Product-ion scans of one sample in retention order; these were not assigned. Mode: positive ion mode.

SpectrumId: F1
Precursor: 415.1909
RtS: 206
mz: [99.0462, 151.0811, 162.0205, 189.1223, 207.1382, 225.1175, 252.1750, 322.1435, 367.1997, 415.1947]
y: [77, 74, 113, 81, 117, 74, 83, 86, 79, 1000]

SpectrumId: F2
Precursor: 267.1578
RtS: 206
mz: [109.0653, 116.0151, 122.0268, 123.0336, 151.0762, 173.0907, 185.1331, 205.1224, 258.1619, 267.1550]
y: [208, 208, 226, 202, 298, 238, 220, 238, 220, 1000]

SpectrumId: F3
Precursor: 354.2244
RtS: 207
mz: [103.0768, 144.1019, 169.0846, 183.1443, 193.1208, 194.1226, 211.1312, 305.1629, 352.2148, 354.2273]
y: [25, 67, 37, 26, 438, 93, 262, 28, 36, 1000]

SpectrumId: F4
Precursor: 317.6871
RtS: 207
mz: [107.0512, 130.0518, 147.0741, 158.0806, 179.0459, 212.0808, 280.1394, 282.1694, 299.1999, 302.1992]
y: [420, 768, 493, 812, 1000, 500, 797, 515, 558, 435]

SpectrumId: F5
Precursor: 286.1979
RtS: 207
mz: [85.0248, 95.0881, 97.0674, 213.1602, 215.1945, 244.0664, 251.1766, 252.1846, 278.1358, 286.2021]
y: [248, 278, 248, 346, 271, 323, 301, 271, 308, 1000]

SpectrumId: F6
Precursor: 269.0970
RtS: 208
mz: [93.0702, 125.0967, 129.0639, 195.0946, 223.1756, 224.1615, 227.0570, 251.1380, 251.1814, 269.0991]
y: [33, 50, 52, 36, 32, 31, 31, 32, 58, 1000]

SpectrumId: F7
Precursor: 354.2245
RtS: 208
mz: [98.9879, 123.0515, 179.0546, 184.0699, 193.1213, 194.1237, 210.1878, 211.1314, 293.1825, 354.2258]
y: [65, 68, 63, 91, 472, 130, 62, 329, 108, 1000]

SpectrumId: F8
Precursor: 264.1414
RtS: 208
mz: [81.0714, 113.0609, 117.0924, 122.0250, 131.1076, 163.0185, 181.0806, 189.0915, 247.1235, 247.1659]
y: [187, 1000, 170, 192, 203, 220, 181, 187, 269, 181]

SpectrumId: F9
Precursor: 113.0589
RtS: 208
mz: [99.5216, 113.0592]
y: [221, 1000]

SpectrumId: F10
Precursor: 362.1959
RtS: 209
mz: [95.0870, 122.0275, 123.0792, 141.0919, 153.0681, 210.1532, 223.1688, 344.1898, 360.1961, 362.1951]
y: [217, 830, 267, 1000, 147, 147, 147, 151, 155, 264]

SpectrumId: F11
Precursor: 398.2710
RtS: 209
mz: [89.0588, 103.0756, 129.0909, 133.0860, 147.0998, 173.1197, 235.1550, 249.1081, 381.2487, 398.2730]
y: [66, 325, 96, 116, 103, 73, 100, 60, 66, 1000]

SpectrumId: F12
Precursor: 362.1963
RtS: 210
mz: [95.0846, 117.0471, 122.0268, 123.0792, 163.0765, 203.0345, 325.1945, 327.2287, 337.1153, 345.2087]
y: [590, 422, 675, 626, 1000, 422, 614, 409, 434, 422]

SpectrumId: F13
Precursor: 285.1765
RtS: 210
mz: [111.1163, 124.0231, 127.0778, 130.0491, 139.1106, 140.1160, 144.0648, 147.0761, 251.1296, 269.1360]
y: [1000, 685, 796, 926, 944, 926, 833, 741, 741, 759]

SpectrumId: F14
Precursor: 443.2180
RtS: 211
mz: [95.0860, 179.0480, 189.0322, 208.0947, 226.0889, 329.1156, 330.1133, 409.2558, 441.2470, 443.2198]
y: [144, 172, 155, 155, 150, 1000, 199, 130, 147, 919]

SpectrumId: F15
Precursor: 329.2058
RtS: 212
mz: [125.0978, 134.1114, 147.0756, 169.1241, 184.0723, 277.1848, 283.2067, 294.1795, 309.1739, 311.1985]
y: [709, 836, 618, 1000, 691, 709, 636, 764, 618, 746]

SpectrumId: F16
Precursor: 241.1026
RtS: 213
mz: [112.9913, 126.0873, 154.1217, 161.0915, 167.1453, 173.0959, 200.1690, 221.1035, 223.1302, 241.1028]
y: [98, 112, 108, 129, 118, 101, 122, 129, 185, 1000]

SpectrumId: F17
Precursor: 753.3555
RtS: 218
mz: [162.0218, 163.0230, 164.0133, 179.0446, 215.1432, 318.1718, 319.1792, 335.2002, 336.2016, 337.1947]
y: [431, 48, 56, 47, 44, 299, 91, 1000, 195, 99]

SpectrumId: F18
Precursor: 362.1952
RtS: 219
mz: [95.0882, 122.0274, 123.0509, 123.0785, 141.0905, 190.1032, 241.1291, 241.1732, 256.1979, 362.1956]
y: [169, 420, 165, 543, 1000, 165, 156, 198, 161, 510]

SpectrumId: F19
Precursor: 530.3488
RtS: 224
mz: [103.0760, 181.0535, 319.0876, 375.2150, 382.1674, 419.2556, 473.3732, 495.0196, 513.3178, 530.3527]
y: [223, 128, 111, 121, 115, 125, 115, 118, 157, 1000]

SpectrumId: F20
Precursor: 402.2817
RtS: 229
mz: [144.1068, 145.0476, 163.1431, 195.1743, 205.1589, 213.1120, 231.1209, 245.1383, 387.1990, 402.2852]
y: [48, 40, 40, 52, 47, 43, 55, 44, 34, 1000]

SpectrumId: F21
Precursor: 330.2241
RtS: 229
mz: [104.1068, 122.0263, 161.1354, 183.1401, 184.0719, 185.0782, 258.1115, 295.1906, 296.2026, 330.2275]
y: [235, 350, 136, 172, 755, 121, 251, 200, 128, 1000]

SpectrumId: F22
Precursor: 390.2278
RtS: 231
mz: [107.0851, 109.0999, 122.0269, 133.1008, 151.1119, 167.1035, 169.1210, 170.1247, 251.1998, 390.2296]
y: [317, 331, 1000, 715, 717, 306, 913, 231, 336, 785]

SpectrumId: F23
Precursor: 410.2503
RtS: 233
mz: [147.0831, 185.1326, 197.1319, 209.1180, 214.1297, 231.1384, 253.1982, 351.1682, 373.2303, 410.2536]
y: [111, 90, 157, 96, 82, 96, 126, 126, 124, 1000]

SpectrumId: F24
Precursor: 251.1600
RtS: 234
mz: [93.0716, 107.0843, 113.0581, 119.1094, 143.1091, 151.1057, 197.1304, 233.1225, 235.1276, 251.1618]
y: [131, 150, 136, 188, 188, 131, 131, 169, 127, 1000]

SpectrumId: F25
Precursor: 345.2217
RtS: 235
mz: [91.0566, 113.0615, 144.0709, 163.0715, 164.0628, 207.1386, 227.1921, 249.1869, 291.2061, 345.2263]
y: [57, 57, 61, 69, 60, 58, 55, 82, 60, 1000]

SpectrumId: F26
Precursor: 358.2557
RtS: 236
mz: [95.0874, 123.1156, 133.1036, 147.1196, 179.0454, 184.0704, 203.1727, 255.1774, 343.1947, 358.2577]
y: [356, 181, 199, 218, 250, 181, 227, 287, 282, 1000]

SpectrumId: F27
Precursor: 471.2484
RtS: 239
mz: [173.1301, 179.0476, 195.1395, 257.1851, 275.2047, 291.2022, 293.2114, 357.1483, 435.2430, 471.2517]
y: [155, 610, 149, 168, 155, 119, 177, 434, 127, 1000]

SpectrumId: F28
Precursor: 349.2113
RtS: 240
mz: [116.0117, 123.0800, 162.0220, 177.1333, 253.1936, 291.1580, 293.1629, 332.1906, 333.1908, 349.2094]
y: [239, 239, 1000, 207, 431, 202, 207, 473, 229, 468]

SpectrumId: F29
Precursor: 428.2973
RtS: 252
mz: [105.0681, 119.0877, 123.0846, 131.0848, 165.1153, 197.1171, 409.2127, 426.1979, 426.2549, 428.3011]
y: [105, 108, 125, 94, 94, 103, 111, 100, 108, 1000]

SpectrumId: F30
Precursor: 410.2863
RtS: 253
mz: [93.0698, 175.1119, 178.0705, 187.1116, 190.1695, 200.1508, 255.2144, 273.2229, 355.2670, 410.2871]
y: [92, 161, 100, 142, 92, 111, 153, 206, 103, 1000]

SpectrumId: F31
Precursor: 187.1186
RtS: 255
mz: [95.0864, 141.0892, 154.0629, 187.1207]
y: [131, 175, 148, 1000]

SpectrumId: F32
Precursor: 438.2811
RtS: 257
mz: [95.0844, 109.0947, 121.1013, 122.0292, 166.1046, 168.0920, 171.1186, 223.1669, 319.2253, 422.1117]
y: [604, 623, 755, 1000, 793, 811, 962, 660, 830, 698]

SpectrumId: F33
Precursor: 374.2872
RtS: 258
mz: [85.0296, 185.1198, 211.1741, 235.1978, 256.2119, 273.1436, 329.1914, 357.1194, 372.2700, 374.2896]
y: [196, 157, 183, 187, 145, 157, 145, 149, 255, 1000]

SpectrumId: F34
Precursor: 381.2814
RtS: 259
mz: [131.1065, 132.0878, 132.1100, 159.1114, 164.0170, 179.1058, 189.1462, 252.1314, 283.2386, 381.2845]
y: [1000, 318, 394, 326, 341, 303, 674, 318, 568, 394]

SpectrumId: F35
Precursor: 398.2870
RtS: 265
mz: [85.0214, 93.0698, 111.0798, 139.1115, 183.1393, 200.1564, 215.8938, 219.1706, 332.6879, 398.2895]
y: [140, 70, 72, 68, 68, 83, 81, 88, 70, 1000]

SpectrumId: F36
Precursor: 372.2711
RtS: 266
mz: [85.0288, 173.1227, 179.1466, 183.1718, 187.1417, 229.1568, 266.2534, 293.1707, 343.0793, 372.2733]
y: [107, 110, 195, 192, 138, 110, 110, 113, 113, 1000]

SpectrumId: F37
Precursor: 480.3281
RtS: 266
mz: [85.0270, 103.0834, 105.0765, 117.0893, 123.0826, 133.0992, 175.1338, 193.1167, 464.2800, 480.3315]
y: [184, 115, 122, 333, 118, 168, 312, 122, 153, 1000]

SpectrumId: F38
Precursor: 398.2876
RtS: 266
mz: [85.0274, 127.0826, 139.1116, 209.1011, 221.1546, 241.2071, 243.1161, 251.1586, 381.2403, 398.2924]
y: [403, 455, 377, 416, 455, 416, 468, 403, 390, 1000]

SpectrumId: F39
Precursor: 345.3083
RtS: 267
mz: [95.0883, 109.1052, 153.1422, 240.2324, 241.2354, 293.1943, 309.2098, 311.2231, 318.2033, 345.3123]
y: [80, 89, 91, 769, 173, 78, 82, 156, 80, 1000]

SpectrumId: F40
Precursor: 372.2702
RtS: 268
mz: [86.0306, 95.0906, 108.0510, 111.1175, 149.0980, 161.1299, 211.1274, 255.2098, 326.2501, 372.2755]
y: [219, 264, 226, 252, 226, 219, 219, 290, 232, 1000]

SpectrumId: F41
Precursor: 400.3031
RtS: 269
mz: [85.0295, 125.0970, 147.1081, 189.1299, 202.1644, 323.2209, 334.1566, 363.1967, 398.2927, 400.3035]
y: [69, 71, 95, 76, 71, 109, 76, 81, 264, 1000]

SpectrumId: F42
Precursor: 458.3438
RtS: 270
mz: [133.0986, 137.1147, 145.0546, 157.0455, 228.1309, 245.1439, 356.3144, 393.2641, 456.3310, 458.3475]
y: [57, 41, 42, 42, 45, 44, 197, 43, 119, 1000]

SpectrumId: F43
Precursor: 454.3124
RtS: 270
mz: [99.0805, 111.0794, 121.0995, 187.1518, 196.1065, 243.1244, 301.1095, 307.0616, 452.2658, 454.3152]
y: [107, 114, 107, 104, 110, 110, 120, 114, 187, 1000]

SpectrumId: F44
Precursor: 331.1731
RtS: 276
mz: [85.0299, 95.0842, 112.8559, 113.0596, 114.0616, 144.1018, 240.2308, 271.1882, 273.1953, 329.2778]
y: [60, 55, 62, 1000, 119, 49, 105, 66, 77, 69]

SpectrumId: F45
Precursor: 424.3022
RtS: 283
mz: [85.0338, 93.0675, 125.0940, 147.1124, 149.1362, 184.1181, 245.1844, 250.9932, 422.2761, 424.3041]
y: [151, 151, 151, 165, 175, 160, 160, 146, 236, 1000]

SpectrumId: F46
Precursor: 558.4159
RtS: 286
mz: [117.0908, 250.2482, 260.2335, 280.2293, 280.2618, 281.2644, 291.2206, 298.2717, 316.2845, 317.2903]
y: [170, 150, 94, 111, 384, 240, 179, 189, 1000, 331]

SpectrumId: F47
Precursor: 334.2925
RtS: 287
mz: [93.0676, 120.0628, 221.0915, 239.2307, 280.1519, 298.2672, 316.2840, 317.1551, 317.2842, 334.2938]
y: [71, 76, 61, 73, 54, 88, 237, 48, 88, 1000]

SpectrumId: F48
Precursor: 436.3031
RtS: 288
mz: [91.0537, 119.0678, 134.1115, 215.1511, 229.1016, 283.1900, 322.1862, 391.2052, 434.2483, 436.3062]
y: [85, 90, 85, 78, 85, 78, 80, 78, 163, 1000]

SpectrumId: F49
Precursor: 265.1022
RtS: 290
mz: [105.0660, 109.1008, 135.0404, 145.0851, 204.0317, 206.0821, 208.1255, 244.1220, 257.1647, 265.1042]
y: [97, 95, 92, 106, 111, 114, 114, 95, 92, 1000]

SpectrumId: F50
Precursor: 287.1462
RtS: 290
mz: [113.0584, 162.0638, 173.0909, 240.2338, 241.2307, 250.1490, 254.2465, 255.2499, 285.1409, 285.2905]
y: [1000, 144, 130, 169, 260, 130, 285, 169, 134, 327]

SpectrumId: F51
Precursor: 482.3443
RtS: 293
mz: [85.0305, 114.1013, 131.0903, 196.0666, 230.2460, 243.2105, 454.9727, 480.2902, 480.3560, 482.3484]
y: [77, 82, 75, 80, 110, 95, 82, 135, 80, 1000]

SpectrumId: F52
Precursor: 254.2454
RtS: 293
mz: [95.0799, 98.9860, 109.0967, 123.1222, 163.0796, 201.1605, 221.1187, 236.2283, 247.0846, 254.2488]
y: [284, 275, 349, 257, 220, 266, 202, 220, 202, 1000]

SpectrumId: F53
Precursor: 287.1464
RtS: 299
mz: [109.1025, 113.0599, 114.0649, 167.1089, 187.0561, 207.1721, 215.1676, 261.1456, 268.1928, 285.2857]
y: [135, 1000, 163, 153, 126, 163, 181, 130, 140, 209]

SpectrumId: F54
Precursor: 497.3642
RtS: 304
mz: [117.0927, 131.1061, 132.1087, 175.1283, 189.1489, 247.1909, 251.1865, 309.2262, 381.2769, 497.3648]
y: [125, 1000, 131, 92, 244, 189, 140, 97, 88, 133]

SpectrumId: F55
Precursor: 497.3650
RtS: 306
mz: [131.1060, 132.1152, 165.0867, 175.1314, 189.1493, 247.1910, 291.2119, 309.2289, 381.0960, 497.3632]
y: [1000, 164, 143, 234, 279, 176, 242, 148, 193, 168]

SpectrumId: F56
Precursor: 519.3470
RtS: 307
mz: [143.1039, 191.1448, 217.1734, 217.1969, 247.0836, 323.1767, 331.2277, 517.2816, 517.8055, 519.3495]
y: [72, 65, 55, 55, 70, 61, 74, 61, 63, 1000]

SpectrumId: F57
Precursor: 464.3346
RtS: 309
mz: [95.0839, 99.0720, 145.0999, 152.0294, 171.1164, 239.0838, 265.0962, 283.1425, 339.1868, 464.3315]
y: [116, 137, 113, 127, 164, 140, 120, 116, 134, 1000]

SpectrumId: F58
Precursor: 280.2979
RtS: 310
mz: [79.0569, 95.0877, 123.1149, 135.0629, 189.1590, 205.1246, 259.1443, 262.1859, 263.2058, 280.2975]
y: [105, 84, 120, 114, 108, 117, 105, 105, 84, 1000]

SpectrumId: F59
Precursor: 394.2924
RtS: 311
mz: [107.0859, 192.1358, 247.2307, 268.2570, 269.2733, 290.2394, 291.2555, 335.2995, 336.3041, 394.2937]
y: [68, 68, 62, 127, 70, 149, 108, 119, 123, 1000]

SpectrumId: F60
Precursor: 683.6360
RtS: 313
mz: [184.0156, 268.2619, 269.2650, 336.3069, 370.3003, 371.3236, 371.3862, 372.3282, 393.3112, 394.3104]
y: [53, 1000, 244, 46, 132, 496, 57, 141, 121, 75]

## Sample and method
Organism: Homo sapiens
Mass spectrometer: maXis
Method: reverse phase C18, positive ESI, Maxis Impact II
Material: skin swab, armpit
Clinical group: healthy
Time: Week 3
Data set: Lululemon clothes study
